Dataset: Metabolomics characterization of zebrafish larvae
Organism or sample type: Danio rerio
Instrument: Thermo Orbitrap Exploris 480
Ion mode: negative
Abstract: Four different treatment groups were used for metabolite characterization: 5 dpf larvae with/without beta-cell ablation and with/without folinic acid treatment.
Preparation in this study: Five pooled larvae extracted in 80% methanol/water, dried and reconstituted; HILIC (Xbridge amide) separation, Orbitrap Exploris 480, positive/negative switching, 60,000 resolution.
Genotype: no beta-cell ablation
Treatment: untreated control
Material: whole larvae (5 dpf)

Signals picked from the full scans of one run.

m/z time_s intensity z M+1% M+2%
93.021 14 6.3e4 - - -
126.965 21 3.0e5 - - -
147.959 21 1.0e5 - - -
93.021 21 6.6e4 - - -
93.021 35 7.1e4 - - -
126.965 41 2.9e5 - - -
93.021 41 7.7e4 - - -
80.002 41 5.7e4 - - -
120.032 46 2.0e5 - - -
80.002 46 5.5e4 - - -
202.069 52 5.5e4 - - -
126.965 60 3.2e5 - - -
164.895 64 6.2e5 - - -
196.895 64 3.2e5 - - -
121.033 64 2.4e5 - - -
78.959 64 1.4e5 - - -
229.051 65 4.5e5 1 14 -
121.030 65 4.4e5 1 7 -
112.986 65 3.3e5 - - -
238.870 65 3.2e5 - - -
234.872 65 2.7e5 - - -
203.056 65 2.2e5 - - -
236.870 65 1.8e5 - - -
137.024 65 1.6e5 - - -
151.040 65 1.3e5 - - -
425.103 65 7.9e4 - - -
227.072 65 7.4e4 - - -
155.874 65 6.5e4 - - -
117.019 65 5.7e4 - - -
240.871 66 4.7e5 - - -
265.075 66 3.6e5 1 11 -
237.871 66 3.2e5 - - -
641.091 66 2.9e5 1 36 27
242.873 66 1.9e5 - - -
227.202 66 1.8e5 1 17 -
132.868 66 1.4e5 - - -
153.869 66 1.2e5 - - -
134.865 66 1.0e5 - - -
846.623 66 9.1e4 - - -
162.982 66 8.7e4 - - -
381.843 66 8.5e4 - - -
155.866 66 8.2e4 - - -
199.170 66 8.0e4 - - -
123.902 66 7.7e4 - - -
115.076 66 6.1e4 - - -
171.103 66 5.8e4 - - -
179.038 66 1.8e5 - - -
119.017 66 9.4e4 - - -
238.913 66 7.4e4 - - -
171.139 66 5.4e4 - - -
165.023 67 1.5e5 - - -
105.019 67 9.7e4 - - -
96.009 67 6.9e4 - - -
85.004 68 3.0e5 - - -
160.935 68 2.9e5 - - -
91.004 68 1.4e5 - - -
380.842 68 1.1e5 - - -
188.952 68 8.2e4 - - -
340.796 69 5.8e5 - - -
140.986 69 5.0e5 - - -
338.795 69 4.2e5 - - -
337.796 69 3.8e5 - - -
334.798 69 3.0e5 1 19 65
339.796 69 2.7e5 - - -
342.798 69 2.2e5 - - -
382.843 69 1.4e5 - - -
379.843 69 1.1e5 - - -
450.869 69 7.8e4 - - -
384.845 69 6.0e4 - - -
832.607 69 1.2e5 1 66 -
93.009 70 2.8e5 - - -
341.796 71 9.3e4 - - -
287.036 71 5.6e4 - - -
173.829 72 6.3e4 - - -
180.860 72 5.6e4 - - -
118.918 73 1.4e5 - - -
174.982 73 8.9e4 - - -
120.032 74 1.9e5 - - -
378.843 74 6.6e4 - - -
99.023 74 5.8e4 - - -
190.949 74 5.6e4 - - -
304.034 74 5.6e4 - - -
112.986 74 4.4e5 - - -
251.059 74 2.8e5 - - -
241.031 74 9.4e4 - - -
191.108 75 2.1e5 - - -
149.995 75 6.5e4 - - -
167.837 76 3.3e5 - - -
171.832 76 2.1e5 - - -
376.844 76 8.1e4 - - -
169.834 77 3.9e5 - - -
175.001 77 7.7e4 - - -
228.994 77 5.9e4 - - -
100.961 77 5.9e4 - - -
182.989 77 3.1e5 - - -
104.025 77 2.7e5 - - -
248.060 77 6.1e4 - - -
85.004 79 5.4e5 - - -
186.031 79 2.4e5 1 7 -
344.040 79 6.8e4 - - -
103.015 79 5.4e4 - - -
112.986 80 4.3e5 - - -
79.030 80 4.3e5 - - -
95.025 80 2.5e5 1 6 -
117.929 80 2.5e5 - - -
120.032 80 1.8e5 - - -
104.043 80 1.7e5 - - -
96.970 81 1.9e5 - - -
130.957 90 9.5e4 - - -
250.982 90 7.0e4 - - -
112.986 91 4.8e5 - - -
208.935 91 2.7e5 - - -
117.929 91 2.5e5 - - -
171.027 91 1.4e5 - - -
210.932 91 1.2e5 - - -
160.999 91 8.3e4 - - -
272.883 91 7.9e4 - - -
115.004 91 7.6e4 - - -
102.957 91 5.8e4 - - -
666.086 96 1.1e5 1 38 -
102.010 97 1.9e5 - - -
103.015 98 7.3e4 - - -
88.004 100 4.0e5 - - -
236.953 100 3.1e5 - - -
173.004 100 1.6e5 - - -
279.039 100 6.6e4 - - -
154.947 100 5.7e4 - - -
187.024 100 1.3e5 1 9 -
272.883 100 8.6e4 - - -
304.979 100 6.8e4 - - -
118.927 100 6.7e4 - - -
145.973 102 5.6e4 - - -
498.930 105 6.3e4 - - -
298.943 106 3.0e5 - - -
440.070 107 5.4e5 - - -
666.058 107 3.7e5 1 59 -
463.050 107 2.8e5 - - -
426.055 107 2.8e5 - - -
829.608 107 2.2e5 - - -
109.986 107 1.9e5 - - -
432.969 107 1.0e5 - - -
254.962 107 7.7e4 - - -
106.986 107 7.4e4 - - -
416.995 108 6.3e5 1 16 -
172.958 108 4.1e5 - - -
98.949 108 3.8e5 - - -
100.946 108 1.6e5 - - -
251.969 108 1.4e5 - - -
218.964 108 1.3e5 - - -
232.925 108 1.3e5 - - -
252.967 108 1.1e5 - - -
453.066 108 1.0e5 - - -
284.268 108 7.8e4 - - -
199.996 108 7.3e4 - - -
124.002 108 1.7e5 - - -
147.959 108 1.5e5 - - -
489.278 108 1.0e5 - - -
88.004 109 5.0e5 - - -
203.057 109 3.3e5 - - -
210.064 109 2.3e5 - - -
279.164 110 1.9e5 - - -
94.005 110 1.0e5 - - -
337.206 110 3.8e5 - - -
196.049 110 3.0e5 - - -
525.326 110 2.5e5 1 35 -
381.232 110 2.4e5 - - -
321.211 110 2.1e5 - - -
393.172 110 1.5e5 - - -
485.282 110 1.3e5 - - -
135.042 110 8.3e4 - - -
353.200 111 6.4e5 - - -
88.004 111 4.5e5 - - -
363.023 111 3.9e5 - - -
637.360 111 1.9e5 1 60 -
830.611 111 1.4e5 - - -
245.049 111 1.0e5 - - -
255.088 111 9.9e4 - - -
196.991 112 4.7e5 - - -
507.315 112 4.6e5 1 37 -
316.040 112 2.8e5 1 19 -
397.226 112 2.8e5 - - -
168.989 112 2.2e5 - - -
623.345 112 2.2e5 - - -
497.167 112 1.7e5 - - -
315.137 112 1.4e5 - - -
481.300 112 1.1e5 - - -
209.085 112 9.9e4 - - -
609.329 112 6.9e4 - - -
91.004 112 6.2e4 - - -
339.164 113 6.1e5 1 27 -
196.993 113 4.5e5 - - -
307.159 113 3.8e5 - - -
309.153 113 3.6e5 1 21 -
283.137 113 3.1e5 - - -
189.041 113 2.9e5 - - -
279.127 113 2.6e5 - - -
323.169 113 2.6e5 - - -
179.883 113 1.7e5 - - -
250.959 113 1.5e5 - - -
183.013 113 1.2e5 - - -
379.060 113 1.1e5 - - -
301.111 113 1.1e5 - - -
269.085 113 1.1e5 - - -
269.122 113 1.0e5 - - -
328.921 113 9.7e4 - - -
187.007 113 8.7e4 - - -
172.007 113 7.2e4 - - -
83.025 113 7.2e4 - - -
497.294 113 6.8e4 - - -
104.025 113 5.2e5 - - -
292.029 113 4.0e5 - - -
227.997 113 3.1e5 - - -
120.032 113 2.8e5 - - -
241.072 113 2.7e5 2 32 -
102.010 113 2.7e5 - - -
355.195 113 1.6e5 - - -
172.991 113 1.4e5 - - -
295.138 113 1.4e5 - - -
307.040 113 1.3e5 - - -
183.005 113 7.9e4 - - -
495.315 114 4.1e5 1 37 -
311.132 114 4.0e5 1 17 -
281.143 114 2.1e5 - - -
841.529 114 2.0e5 - - -
462.268 114 9.8e4 - - -
162.982 114 6.4e4 - - -
150.042 114 5.7e4 - - -
436.252 115 9.5e4 1 45 -
255.070 115 9.2e4 - - -
410.239 115 1.5e5 1 36 -
266.024 115 8.6e4 - - -
199.881 115 6.6e4 - - -
386.237 116 5.5e5 1 24 -
376.253 116 5.5e5 1 17 -
390.269 116 3.3e5 1 39 -
236.096 116 2.7e5 - - -
158.901 116 2.4e5 - - -
384.222 116 2.1e5 - - -
374.237 116 2.0e5 - - -
499.310 116 1.7e5 - - -
428.963 116 1.5e5 - - -
416.284 116 1.4e5 - - -
512.330 116 1.4e5 - - -
394.169 116 1.3e5 1 38 -
241.054 116 1.1e5 - - -
406.206 116 1.1e5 - - -
321.220 116 1.1e5 - - -
277.181 116 8.9e4 - - -
432.222 116 8.1e4 - - -
211.054 116 6.2e4 - - -
185.082 116 5.9e4 - - -
510.309 116 5.7e4 - - -
356.190 117 5.1e5 1 27 -
382.206 117 3.1e5 1 20 -
380.190 117 2.7e5 - - -
511.274 117 1.6e5 1 37 -
524.305 117 1.6e5 - - -
249.153 117 1.1e5 - - -
842.531 117 1.1e5 - - -
514.292 117 8.0e4 - - -
404.284 117 6.2e4 - - -
352.135 118 5.5e5 1 19 27
323.150 118 4.8e5 1 18 -
180.879 118 3.2e5 - - -
213.964 118 2.8e5 - - -
352.158 118 2.3e5 - - -
253.112 118 1.2e5 - - -
155.906 118 1.1e5 - - -
378.174 118 1.0e5 - - -
161.894 118 7.2e4 - - -
372.221 118 7.1e4 - - -
370.206 118 6.0e4 - - -
434.294 118 2.0e5 - - -
323.187 118 1.7e5 - - -
392.154 118 1.2e5 - - -
666.086 118 1.1e5 - - -
369.174 118 8.4e4 - - -
384.185 118 7.1e4 - - -
368.154 118 5.4e4 - - -
269.131 119 3.8e5 1 25 -
302.034 119 2.7e5 - - -
450.232 119 2.3e5 1 30 -
452.248 119 1.3e5 - - -
366.138 119 1.3e5 - - -
285.207 119 1.0e5 - - -
396.185 119 7.7e4 - - -
454.227 120 4.6e5 - - -
326.143 120 4.0e5 1 23 -
424.216 120 3.9e5 - - -
279.160 120 3.7e5 - - -
340.122 120 3.3e5 1 23 -
769.529 120 2.8e5 1 60 20
513.289 120 2.4e5 - - -
795.545 120 2.0e5 1 58 -
271.228 120 1.9e5 - - -
404.247 120 1.9e5 - - -
428.247 120 1.8e5 1 25 -
316.159 120 1.8e5 - - -
350.175 120 1.6e5 2 45 -
349.061 120 1.5e5 - - -
390.232 120 1.4e5 - - -
211.134 120 1.4e5 - - -
227.038 120 1.2e5 - - -
490.296 120 1.1e5 - - -
378.102 120 1.1e5 - - -
432.279 120 9.9e4 - - -
342.138 120 9.8e4 - - -
420.279 120 8.2e4 - - -
313.166 120 8.0e4 - - -
793.529 120 7.4e4 - - -
268.040 120 7.4e4 - - -
341.270 120 7.1e4 - - -
402.232 120 6.9e4 - - -
406.099 120 6.4e4 - - -
302.143 120 5.2e5 1 18 -
257.176 120 2.7e5 - - -
249.032 120 2.6e5 - - -
406.263 120 2.1e5 - - -
146.908 120 2.0e5 - - -
255.124 120 1.8e5 - - -
426.232 120 1.4e5 1 36 -
242.855 120 1.4e5 - - -
337.740 120 1.1e5 - - -
339.145 120 1.0e5 - - -
276.583 120 1.0e5 - - -
360.128 120 8.9e4 - - -
283.155 120 8.4e4 - - -
137.986 120 7.9e4 - - -
346.112 120 7.8e4 - - -
141.017 120 6.9e4 - - -
179.038 120 6.9e4 - - -
291.160 120 6.4e4 - - -
103.015 121 1.1e5 - - -
119.017 121 5.7e4 - - -
247.810 122 2.1e5 - - -
277.145 122 1.2e5 - - -
590.388 122 8.6e4 - - -
327.218 122 7.9e4 - - -
188.986 122 5.4e4 - - -
355.158 122 4.0e5 - - -
314.107 122 3.8e5 - - -
316.122 122 3.6e5 1 19 -
318.737 122 3.5e5 - - -
227.830 122 2.0e5 - - -
398.201 122 2.0e5 - - -
314.143 122 1.1e5 - - -
224.836 122 1.1e5 - - -
425.219 122 1.0e5 - - -
249.808 122 8.1e4 - - -
228.828 122 7.7e4 - - -
185.118 122 6.7e4 - - -
422.201 122 6.2e4 - - -
245.804 122 6.0e4 - - -
297.137 122 5.4e4 - - -
300.127 123 5.8e5 - - -
378.232 123 4.9e5 - - -
376.566 123 4.7e5 - - -
357.174 123 4.3e5 - - -
213.012 123 3.7e5 2 20 -
325.166 123 3.4e5 - - -
288.127 123 3.2e5 1 19 -
213.023 123 2.5e5 - - -
392.248 123 2.4e5 - - -
376.065 123 2.4e5 - - -
426.195 123 2.3e5 - - -
374.201 123 2.0e5 - - -
362.201 123 2.0e5 - - -
379.155 123 1.2e5 - - -
375.564 123 9.8e4 - - -
295.122 123 9.8e4 - - -
443.643 123 9.5e4 - - -
229.144 123 8.0e4 - - -
280.148 123 7.9e4 - - -
79.956 123 7.2e4 - - -
164.895 123 6.4e4 - - -
266.009 123 6.1e4 - - -
188.952 123 6.1e4 - - -
376.216 124 3.5e5 1 22 -
230.013 124 1.7e5 - - -
468.242 124 1.7e5 - - -
312.091 124 1.5e5 - - -
501.289 124 8.8e4 - - -
230.578 124 6.1e4 - - -
500.105 124 5.9e4 - - -
243.160 124 5.6e4 - - -
126.031 125 9.8e4 - - -
299.186 125 7.2e4 - - -
216.011 125 6.1e4 - - -
129.056 125 5.5e4 - - -
346.169 125 4.8e5 - - -
273.186 125 3.4e5 1 23 -
370.169 125 2.6e5 - - -
416.175 125 1.6e5 - - -
361.588 125 1.1e5 - - -
314.939 125 9.6e4 - - -
379.235 125 7.4e4 - - -
349.939 125 6.8e4 - - -
343.170 125 5.9e4 - - -
344.153 126 6.0e5 1 20 -
529.284 126 5.1e5 1 30 -
